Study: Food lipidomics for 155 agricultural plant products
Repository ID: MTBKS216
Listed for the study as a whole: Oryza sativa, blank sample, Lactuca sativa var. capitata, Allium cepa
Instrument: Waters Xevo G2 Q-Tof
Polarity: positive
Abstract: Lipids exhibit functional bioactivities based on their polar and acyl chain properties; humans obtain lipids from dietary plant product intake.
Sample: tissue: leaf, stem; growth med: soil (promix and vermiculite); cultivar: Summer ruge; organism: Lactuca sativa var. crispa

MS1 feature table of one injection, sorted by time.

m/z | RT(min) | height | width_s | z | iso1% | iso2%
597.471 | 5.39 | 8.9e2 | 8 | - | - | -
391.287 | 5.43 | 1.3e3 | 25 | - | - | -
147.932 | 5.43 | 1.2e3 | 89 | - | - | -
171.151 | 5.43 | 4.8e2 | 12 | - | - | -
696.661 | 5.46 | 1.4e3 | 8 | - | - | -
149.932 | 5.46 | 9.6e2 | 31 | - | - | -
597.419 | 5.46 | 4.1e2 | 15 | - | - | -
697.474 | 5.46 | 3.9e2 | 16 | - | - | -
460.367 | 5.46 | 3.3e2 | 10 | - | - | -
845.616 | 5.49 | 1.3e3 | 23 | - | - | -
870.643 | 5.49 | 9.1e2 | 12 | - | - | -
599.481 | 5.49 | 8.3e2 | 11 | - | - | -
785.598 | 5.49 | 8.3e2 | 22 | - | - | -
1020.779 | 5.49 | 7.9e2 | 8 | - | - | -
579.514 | 5.49 | 6.3e2 | 6 | - | - | -
748.607 | 5.49 | 6.1e2 | 22 | - | - | -
905.558 | 5.52 | 1.5e3 | 6 | - | - | -
716.512 | 5.52 | 4.1e2 | 18 | - | - | -
790.634 | 5.56 | 6.7e2 | 11 | - | - | -
715.517 | 5.56 | 5.4e2 | 14 | - | - | -
688.472 | 5.56 | 4.1e2 | 14 | - | - | -
757.544 | 5.59 | 9.9e2 | 41 | - | - | -
830.677 | 5.59 | 9.0e2 | 18 | - | - | -
666.649 | 5.59 | 6.4e2 | 12 | - | - | -
713.487 | 5.59 | 5.4e2 | 23 | - | - | -
888.570 | 5.59 | 4.7e2 | 9 | - | - | -
429.363 | 5.61 | 1.0e3 | 8 | - | - | -
569.426 | 5.61 | 5.0e2 | 9 | - | - | -
1072.764 | 5.64 | 5.4e2 | 10 | - | - | -
860.641 | 5.64 | 5.3e2 | 9 | - | - | -
405.259 | 5.64 | 5.2e2 | 13 | - | - | -
875.606 | 5.64 | 4.7e2 | 18 | - | - | -
425.801 | 5.64 | 3.8e2 | 24 | - | - | -
998.740 | 5.64 | 3.8e2 | 15 | - | - | -
1045.771 | 5.66 | 1.2e3 | 9 | - | - | -
720.588 | 5.66 | 8.6e2 | 6 | - | - | -
536.434 | 5.66 | 7.3e2 | 17 | - | - | -
434.814 | 5.66 | 3.6e2 | 9 | - | - | -
712.482 | 5.69 | 7.5e2 | 19 | - | - | -
664.608 | 5.69 | 6.5e2 | 8 | - | - | -
